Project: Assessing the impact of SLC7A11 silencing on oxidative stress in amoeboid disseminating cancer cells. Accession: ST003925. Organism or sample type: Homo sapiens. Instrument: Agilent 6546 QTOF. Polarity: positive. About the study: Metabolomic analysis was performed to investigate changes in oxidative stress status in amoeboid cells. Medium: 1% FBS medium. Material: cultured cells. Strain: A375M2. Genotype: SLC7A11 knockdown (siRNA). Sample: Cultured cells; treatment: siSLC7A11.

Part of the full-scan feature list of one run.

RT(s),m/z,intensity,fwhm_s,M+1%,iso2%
179,718.832,7.1e3,4,-,-
179,582.860,7.0e3,4,-,-
179,786.819,6.8e3,5,-,-
179,514.870,6.5e3,4,-,-
179,854.805,6.4e3,5,-,-
179,650.846,5.7e3,4,-,-
179,302.854,5.6e3,4,-,-
179,122.924,5.4e3,5,-,-
180,322.885,2.3e4,3,-,-
180,390.873,1.2e4,3,-,-
181,328.851,1.8e4,3,-,-
181,202.885,1.0e4,4,-,-
182,288.859,1.9e4,6,-,-
182,180.903,1.2e4,5,-,-
182,306.869,1.2e4,4,-,-
183,244.869,7.6e3,4,-,-
190,206.054,1.3e4,15,-,-
190,146.981,5.8e3,16,-,-
191,441.174,1.2e4,4,-,-
191,207.013,9.5e3,5,-,-
191,180.903,7.7e3,15,-,-
191,169.985,7.0e3,13,-,-
192,296.065,2.5e4,5,17,12
192,515.210,9.3e3,4,-,-
193,164.029,1.8e4,4,-,-
193,221.027,8.1e3,7,-,-
194,355.945,9.3e3,9,-,-
195,229.979,7.8e3,9,-,-
195,453.921,5.5e3,8,-,-
196,333.964,2.3e4,7,8,-
196,170.042,2.3e4,5,-,-
196,383.040,2.0e4,5,11,-
196,102.054,1.9e4,6,9,-
196,212.042,1.6e4,5,-,-
196,405.021,1.5e4,6,-,-
196,136.047,1.2e4,7,-,-
196,130.049,1.0e4,10,-,-
196,524.980,9.2e3,6,26,-
196,169.058,8.1e3,10,-,-
196,574.057,8.1e3,4,-,-
196,186.015,7.3e3,5,-,-
196,596.038,6.8e3,6,-,-
196,311.982,6.0e3,5,-,-
196,502.998,5.8e3,6,-,-
197,250.092,1.7e4,6,11,-
197,246.180,7.2e3,6,-,-
198,399.143,1.5e4,7,21,-
198,142.947,1.3e4,10,-,-
198,271.964,8.0e3,10,-,-
198,214.015,6.1e3,8,-,-
198,140.067,5.6e3,5,-,-
199,674.031,2.7e4,5,22,7
199,426.990,1.5e4,7,18,-
199,630.068,1.5e4,6,18,8
199,793.990,1.2e4,4,18,-
199,865.047,5.7e3,5,-,-
200,119.060,1.5e4,6,-,-
200,204.086,7.2e3,6,-,-
200,110.059,5.8e3,7,-,-
200,109.075,5.5e3,6,-,-
201,125.046,9.3e3,7,-,-
201,108.044,5.7e3,7,-,-
203,370.049,1.3e4,6,13,-
203,474.033,9.7e3,5,-,-
203,121.028,5.9e3,6,-,-
203,144.101,5.8e3,5,-,-
203,365.104,5.6e3,14,-,-
203,685.163,5.5e3,4,-,-
204,348.068,1.4e4,5,17,-
204,310.112,1.0e4,5,13,-
204,861.068,8.8e3,6,31,-
204,214.070,7.8e3,5,-,-
204,196.059,7.5e3,5,-,-
204,147.076,6.4e3,4,-,-
204,197.044,5.8e3,5,-,-
204,138.054,5.5e3,7,-,-
205,129.065,1.9e4,4,-,-
205,1036.975,1.9e4,5,27,-
205,158.960,1.7e4,8,-,-
205,428.035,1.5e4,5,-,-
205,113.029,1.4e4,4,-,-
205,1014.993,1.0e4,4,27,-
205,727.927,9.2e3,7,-,-
205,376.918,8.2e3,5,-,-
205,148.060,5.5e3,5,-,-
206,1058.957,2.0e4,5,31,-
206,545.952,2.0e4,6,19,-
206,1080.939,1.4e4,5,30,-
206,280.897,1.1e4,6,-,-
206,410.025,8.5e3,5,-,-
206,1102.920,7.9e3,6,28,-
206,693.902,7.3e3,7,-,-
206,671.923,6.9e3,7,38,-
206,883.052,6.7e3,6,-,-
206,1074.925,5.4e3,6,-,-
207,567.935,1.8e4,6,18,15
207,589.918,1.4e4,4,-,-
207,749.908,5.9e3,11,33,-
208,595.928,2.1e4,8,-,-
208,115.050,1.6e4,5,-,-
